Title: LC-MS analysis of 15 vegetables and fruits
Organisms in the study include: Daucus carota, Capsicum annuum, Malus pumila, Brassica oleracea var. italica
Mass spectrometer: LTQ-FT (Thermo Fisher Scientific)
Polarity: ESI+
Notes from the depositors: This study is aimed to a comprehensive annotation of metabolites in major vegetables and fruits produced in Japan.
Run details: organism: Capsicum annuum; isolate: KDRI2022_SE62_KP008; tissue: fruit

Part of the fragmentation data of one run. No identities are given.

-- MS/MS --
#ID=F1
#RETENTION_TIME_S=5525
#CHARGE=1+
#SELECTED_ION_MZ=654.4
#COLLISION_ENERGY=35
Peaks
383.4 49,
387.2 999,
389.4 45,
618.6 59,
635.5 649,
636.5 332

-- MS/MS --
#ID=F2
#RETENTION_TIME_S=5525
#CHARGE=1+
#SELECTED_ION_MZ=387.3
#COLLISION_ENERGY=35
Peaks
109.0 45,
119.0 46,
123.0 43,
126.9 889,
129.0 41,
134.9 455,
144.9 999,
151.0 128,
223.2 74,
225.1 240,
243.2 619,
303.4 75,
321.2 527,
351.3 64,
368.5 169,
369.3 741

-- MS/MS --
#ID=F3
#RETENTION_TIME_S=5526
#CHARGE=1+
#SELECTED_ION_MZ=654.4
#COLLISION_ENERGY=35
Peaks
233.2 46,
251.2 50,
285.3 42,
323.1 44,
355.1 57,
383.4 63,
384.4 85,
387.2 323,
388.2 643,
389.1 58,
400.3 42,
449.4 63,
455.1 50,
508.3 211,
567.3 67,
595.5 51,
599.0 89,
609.6 52,
620.2 41,
623.5 156,
636.7 999,
637.6 785

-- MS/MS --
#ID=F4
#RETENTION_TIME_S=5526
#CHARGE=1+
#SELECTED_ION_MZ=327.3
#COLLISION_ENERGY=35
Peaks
128.8 41,
155.0 41,
214.1 53,
250.2 64,
282.1 53,
292.3 46,
310.2 999

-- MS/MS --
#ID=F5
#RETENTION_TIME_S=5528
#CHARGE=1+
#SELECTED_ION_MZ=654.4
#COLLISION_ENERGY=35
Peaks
327.2 41,
333.7 57,
369.6 52,
372.9 55,
385.2 90,
387.3 269,
388.3 484,
389.5 62,
393.3 54,
409.0 70,
508.5 183,
581.4 46,
595.4 48,
613.1 50,
619.0 81,
620.1 63,
623.4 56,
636.5 999,
637.4 806,
638.3 63

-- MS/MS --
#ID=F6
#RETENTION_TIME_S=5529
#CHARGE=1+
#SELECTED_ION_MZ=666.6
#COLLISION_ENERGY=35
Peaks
268.1 126,
287.2 272,
307.1 230,
321.0 133,
381.4 321,
396.2 170,
399.0 332,
408.6 130,
411.0 141,
433.1 164,
443.6 119,
455.4 115,
458.2 125,
476.4 118,
492.3 160,
504.4 152,
505.9 116,
520.3 203,
523.5 119,
535.2 571,
538.8 405,
553.4 254,
554.3 453,
581.3 247,
592.3 185,
598.9 148,
601.0 255,
603.4 113,
608.8 179,
610.2 996,
617.4 418,
620.1 129,
621.7 115,
632.0 442,
648.5 999,
649.4 141

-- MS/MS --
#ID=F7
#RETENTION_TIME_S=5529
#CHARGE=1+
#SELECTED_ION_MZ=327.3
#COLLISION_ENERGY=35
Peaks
214.1 41,
250.1 84,
282.2 48,
309.6 82,
310.2 999

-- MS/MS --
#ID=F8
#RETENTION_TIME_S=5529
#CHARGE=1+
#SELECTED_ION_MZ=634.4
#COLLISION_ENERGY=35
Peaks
282.3 138,
313.3 128,
407.4 45,
492.9 59,
493.5 999,
575.9 45,
591.2 164,
615.9 140,
616.6 505

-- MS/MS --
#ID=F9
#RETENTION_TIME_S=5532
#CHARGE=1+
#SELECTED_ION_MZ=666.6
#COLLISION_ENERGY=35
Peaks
230.9 73,
263.1 132,
273.3 115,
287.1 913,
318.9 79,
341.5 152,
371.4 147,
385.2 253,
408.8 176,
417.5 97,
432.3 63,
444.0 63,
449.3 88,
452.4 88,
497.6 123,
507.3 110,
510.4 67,
526.4 118,
535.3 412,
540.5 123,
547.6 102,
548.2 74,
552.1 70,
554.7 355,
556.2 87,
606.6 125,
609.3 176,
610.5 159,
617.5 259,
622.5 100,
630.5 62,
632.2 118,
639.3 264,
642.6 103,
648.5 999,
649.7 193

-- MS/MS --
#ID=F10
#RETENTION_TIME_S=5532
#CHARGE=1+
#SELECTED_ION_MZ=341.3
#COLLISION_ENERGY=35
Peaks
305.3 49,
323.2 999

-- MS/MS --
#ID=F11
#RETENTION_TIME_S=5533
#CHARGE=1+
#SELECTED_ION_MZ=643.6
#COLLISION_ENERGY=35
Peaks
194.2 41,
308.1 57,
334.1 91,
335.4 999,
336.2 112,
337.2 100,
367.8 49,
392.4 93,
393.6 76,
408.2 44,
409.4 96,
415.3 43,
429.2 76,
445.9 160,
453.4 78,
469.9 42,
510.9 62,
529.3 51,
544.5 76,
555.0 116,
567.5 47,
583.4 178,
584.6 120,
587.1 67,
598.3 95,
599.4 79,
604.9 69,
611.4 65,
614.6 77,
625.3 526,
626.3 258,
643.3 72

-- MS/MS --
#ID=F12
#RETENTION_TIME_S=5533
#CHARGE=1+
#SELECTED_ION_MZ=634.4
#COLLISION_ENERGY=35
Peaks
282.3 76,
313.2 135,
407.4 54,
493.4 999,
575.4 42,
591.3 151,
616.4 657

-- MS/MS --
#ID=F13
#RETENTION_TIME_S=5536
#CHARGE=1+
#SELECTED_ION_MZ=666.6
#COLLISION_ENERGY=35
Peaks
216.0 226,
238.2 100,
252.9 90,
287.1 465,
307.3 113,
311.3 183,
354.5 90,
370.0 280,
399.4 85,
418.7 169,
460.1 196,
475.6 180,
477.3 326,
478.5 116,
484.7 97,
507.6 142,
522.2 116,
524.5 123,
535.2 789,
547.4 190,
554.3 168,
570.5 87,
573.9 91,
579.2 100,
592.7 100,
606.2 305,
607.7 198,
609.2 139,
610.5 126,
612.5 88,
617.6 341,
621.6 373,
622.8 87,
635.1 100,
648.3 999,
649.7 465

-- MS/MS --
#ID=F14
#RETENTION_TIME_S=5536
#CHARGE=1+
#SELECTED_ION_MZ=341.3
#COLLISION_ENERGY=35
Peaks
173.0 41,
247.2 44,
305.3 53,
323.2 999

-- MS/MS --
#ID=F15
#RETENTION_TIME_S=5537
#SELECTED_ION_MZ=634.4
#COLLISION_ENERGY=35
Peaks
282.3 152,
313.4 142,
407.3 54,
493.3 999,
591.2 136,
616.4 655

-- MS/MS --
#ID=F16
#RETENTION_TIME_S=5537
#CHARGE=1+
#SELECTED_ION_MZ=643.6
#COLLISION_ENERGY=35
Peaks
288.1 89,
306.0 121,
321.1 103,
330.9 73,
335.4 999,
336.4 404,
348.8 61,
362.4 145,
383.3 107,
392.1 101,
429.2 109,
449.1 86,
469.5 79,
482.9 77,
503.4 76,
517.6 79,
522.2 63,
527.3 95,
531.9 65,
545.5 182,
551.6 99,
555.1 101,
562.2 77,
567.3 59,
569.3 223,
584.3 76,
585.3 71,
590.2 65,
601.1 145,
606.9 81,
608.1 177,
610.9 105,
611.6 61,
625.3 899,
626.4 171,
643.5 79

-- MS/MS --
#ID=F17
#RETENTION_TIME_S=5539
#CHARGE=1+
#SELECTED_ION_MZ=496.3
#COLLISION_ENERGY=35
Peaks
184.0 313,
478.3 999

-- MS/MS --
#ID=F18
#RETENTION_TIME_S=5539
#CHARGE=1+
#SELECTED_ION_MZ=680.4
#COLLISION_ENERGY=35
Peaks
309.4 131,
310.4 130,
345.2 50,
399.2 999,
405.4 51,
463.4 57,
501.9 62,
562.5 49,
592.5 57,
644.1 88,
644.9 150,
648.2 49,
661.5 136,
662.6 139,
663.2 101

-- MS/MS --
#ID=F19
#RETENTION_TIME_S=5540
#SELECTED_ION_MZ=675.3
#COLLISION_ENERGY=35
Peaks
200.2 86,
365.2 50,
388.2 63,
393.1 81,
399.0 50,
400.9 76,
414.5 92,
425.3 49,
435.5 95,
450.1 53,
451.5 52,
452.2 49,
467.1 60,
495.2 77,
505.5 60,
507.4 50,
529.1 83,
530.4 60,
534.0 54,
545.1 136,
575.0 50,
576.4 92,
579.0 100,
597.2 78,
601.3 86,
613.4 51,
615.1 49,
621.5 52,
629.1 52,
631.1 78,
639.1 53,
640.0 89,
645.4 56,
656.6 999,
657.4 932,
658.0 71

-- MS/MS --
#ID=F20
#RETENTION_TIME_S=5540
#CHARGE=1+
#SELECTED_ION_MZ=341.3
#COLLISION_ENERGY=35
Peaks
305.3 55,
323.2 999

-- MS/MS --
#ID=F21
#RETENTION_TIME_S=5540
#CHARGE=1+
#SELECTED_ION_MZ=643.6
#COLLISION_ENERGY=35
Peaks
253.3 60,
256.4 74,
286.2 53,
308.4 46,
319.4 78,
333.0 49,
335.4 999,
336.5 182,
337.5 64,
356.1 82,
381.4 72,
399.2 75,
402.4 58,
407.2 44,
428.8 197,
439.0 60,
453.6 61,
462.4 62,
470.0 71,
471.3 44,
483.3 57,
497.5 63,
517.5 49,
521.2 62,
528.3 111,
539.3 102,
552.0 79,
583.1 44,
584.1 57,
586.9 66,
594.2 77,
596.1 49,
607.4 71,
625.3 530,
640.2 54,
643.7 47

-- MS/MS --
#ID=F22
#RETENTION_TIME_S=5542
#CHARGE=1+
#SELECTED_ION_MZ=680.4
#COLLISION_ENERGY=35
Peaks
309.3 91,
345.2 100,
383.3 52,
399.2 999,
441.2 66,
519.3 50,
532.1 63,
593.0 42,
634.1 63,
643.9 63,
645.1 74,
646.1 86,
661.7 158,
662.5 62,
663.5 43

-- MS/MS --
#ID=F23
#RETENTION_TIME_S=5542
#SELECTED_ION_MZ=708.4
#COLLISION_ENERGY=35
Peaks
319.2 94,
331.3 130,
427.1 396,
551.1 65,
607.4 200,
659.7 62,
663.4 999,
676.5 78,
690.3 156

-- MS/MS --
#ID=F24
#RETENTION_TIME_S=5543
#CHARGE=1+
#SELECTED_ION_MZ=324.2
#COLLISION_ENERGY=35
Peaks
268.1 999

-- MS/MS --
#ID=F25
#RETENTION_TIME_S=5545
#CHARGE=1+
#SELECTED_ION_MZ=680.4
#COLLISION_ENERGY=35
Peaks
231.2 40,
305.5 45,
309.3 98,
345.5 43,
399.0 999,
402.3 45,
414.1 43,
419.2 52,
605.9 42,
634.0 65,
645.1 138,
646.4 42,
662.4 106

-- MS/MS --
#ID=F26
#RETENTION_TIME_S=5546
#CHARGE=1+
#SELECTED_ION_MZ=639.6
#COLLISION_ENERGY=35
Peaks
186.9 55,
219.0 64,
227.2 81,
267.1 79,
349.2 61,
359.6 89,
373.3 85,
387.1 335,
389.3 966,
395.3 88,
405.9 286,
406.8 694,
425.1 61,
430.1 95,
451.2 153,
488.7 80,
489.5 71,
509.3 100,
510.1 73,
532.3 93,
551.4 91,
563.5 54,
565.4 155,
576.1 64,
581.5 79,
583.4 66,
590.4 64,
593.4 67,
603.2 64,
604.4 62,
607.4 100,
611.3 211,
612.0 113,
621.1 478,
621.7 999,
639.3 88

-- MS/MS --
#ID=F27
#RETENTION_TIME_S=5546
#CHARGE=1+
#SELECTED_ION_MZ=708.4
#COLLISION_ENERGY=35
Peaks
331.3 93,
382.2 41,
426.9 247,
551.6 41,
607.3 227,
648.8 62,
661.9 63,
663.4 999,
671.4 47,
672.6 126,
689.4 87,
690.5 54

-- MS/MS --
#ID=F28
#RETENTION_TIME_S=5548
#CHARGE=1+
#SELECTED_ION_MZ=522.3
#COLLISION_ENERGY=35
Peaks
184.1 351,
270.4 67,
504.4 999,
505.1 472

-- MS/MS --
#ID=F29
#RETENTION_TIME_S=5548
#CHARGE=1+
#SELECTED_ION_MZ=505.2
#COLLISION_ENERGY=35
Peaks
169.0 50,
185.1 235,
197.0 111,
211.1 90,
215.5 53,
222.9 122,
229.1 91,
232.7 71,
245.0 380,
255.3 59,
256.5 60,
263.1 245,
265.1 85,
277.2 62,
296.9 44,
299.2 44,
313.3 56,
345.1 74,
369.3 224,
375.5 95,
377.3 56,
381.4 218,
383.1 406,
397.3 53,
398.9 439,
431.2 50,
432.4 82,
441.4 45,
447.3 163,
487.1 999,
487.9 367,
488.8 177,
496.1 57

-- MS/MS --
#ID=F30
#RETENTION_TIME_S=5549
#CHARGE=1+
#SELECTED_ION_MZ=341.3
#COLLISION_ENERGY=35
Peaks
301.2 71,
307.3 48,
325.2 999

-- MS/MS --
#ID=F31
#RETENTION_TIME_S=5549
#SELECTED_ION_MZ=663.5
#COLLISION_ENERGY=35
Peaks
495.4 44,
551.3 413,
607.4 999,
645.4 43

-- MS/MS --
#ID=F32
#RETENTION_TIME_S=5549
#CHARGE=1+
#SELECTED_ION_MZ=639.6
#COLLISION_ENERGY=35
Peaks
255.2 69,
309.3 46,
333.5 69,
345.2 107,
361.3 56,
369.5 117,
371.1 164,
373.0 60,
386.3 53,
387.2 177,
388.7 78,
389.4 607,
406.3 90,
407.0 184,
434.9 64,
445.3 55,
479.3 80,
481.4 71,
487.0 45,
509.3 42,
542.0 40,
551.0 64,
557.6 55,
561.1 41,
563.1 63,
594.3 110,
598.5 51,
608.7 41,
611.5 189,
621.5 999,
622.7 149

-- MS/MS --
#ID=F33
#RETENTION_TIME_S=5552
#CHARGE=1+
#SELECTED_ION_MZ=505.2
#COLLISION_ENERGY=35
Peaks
167.1 76,
185.0 103,
187.0 138,
215.1 160,
223.2 304,
229.0 66,
231.2 68,
245.1 436,
263.0 494,
265.0 154,
267.4 85,
276.9 95,
281.2 83,
283.1 80,
285.3 83,
308.3 66,
309.4 181,
313.1 123,
333.5 88,
343.1 95,
360.3 97,
361.3 65,
369.2 217,
381.1 232,
383.2 901,
399.2 388,
411.3 139,
417.2 193,
420.4 67,
431.3 142,
445.1 139,
447.3 241,
463.4 131,
486.9 999,
487.6 747,
488.4 475

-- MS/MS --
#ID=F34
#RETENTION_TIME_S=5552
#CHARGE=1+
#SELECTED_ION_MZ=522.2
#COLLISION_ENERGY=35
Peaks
184.0 435,
297.8 52,
385.0 52,
476.5 50,
503.5 67,
504.4 999,
505.3 583

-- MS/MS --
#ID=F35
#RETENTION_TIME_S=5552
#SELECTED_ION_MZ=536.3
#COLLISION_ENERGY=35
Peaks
385.0 95,
399.2 66,
505.2 999,
518.4 58

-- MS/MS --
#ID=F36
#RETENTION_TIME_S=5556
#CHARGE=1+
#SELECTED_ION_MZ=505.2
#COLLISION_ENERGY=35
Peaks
164.8 100,
185.1 141,
197.2 60,
215.1 278,
223.0 148,
226.9 133,
233.0 54,
244.9 94,
249.9 55,
254.8 94,
257.2 62,
263.1 498,
265.1 112,
281.0 75,
284.3 74,
290.3 62,
297.1 107,
301.3 64,
346.4 52,
350.9 52,
369.2 183,
381.2 82,
383.2 487,
399.1 296,
401.1 88,
431.3 54,
432.3 65,
443.3 98,
447.2 305,
450.5 53,
459.3 64,
469.0 61,
471.3 54,
486.6 257,
487.2 999,
488.2 569

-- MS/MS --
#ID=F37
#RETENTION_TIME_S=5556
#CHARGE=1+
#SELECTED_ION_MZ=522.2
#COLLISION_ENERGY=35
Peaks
184.0 328,
463.4 50,
503.6 151,
504.4 999,
505.3 391

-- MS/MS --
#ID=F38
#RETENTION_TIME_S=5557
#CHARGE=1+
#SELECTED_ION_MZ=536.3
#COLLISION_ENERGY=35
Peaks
263.0 56,
265.0 55,
381.2 54,
385.1 134,
399.2 82,
505.2 999,
518.4 84,
519.2 42

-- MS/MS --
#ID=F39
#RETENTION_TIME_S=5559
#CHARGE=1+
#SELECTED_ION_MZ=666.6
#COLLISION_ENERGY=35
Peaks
287.0 470,
311.3 105,
345.9 63,
353.1 73,
373.3 61,
383.3 61,
385.3 159,
387.1 625,
388.2 83,
401.4 97,
404.4 264,
417.5 127,
421.4 157,
439.2 71,
469.4 94,
476.1 71,
492.8 90,
535.1 319,
543.4 107,
553.4 185,
554.2 402,
560.8 97,
571.7 124,
573.6 112,
576.6 60,
603.1 307,
606.1 105,
607.2 62,
609.4 392,
610.4 347,
613.0 322,
617.2 92,
625.3 185,
627.8 150,
648.4 999,
649.4 73

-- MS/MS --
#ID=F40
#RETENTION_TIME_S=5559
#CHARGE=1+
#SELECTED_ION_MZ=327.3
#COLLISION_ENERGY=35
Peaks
214.1 48,
228.1 55,
250.2 63,
282.3 62,
292.2 42,
310.2 999
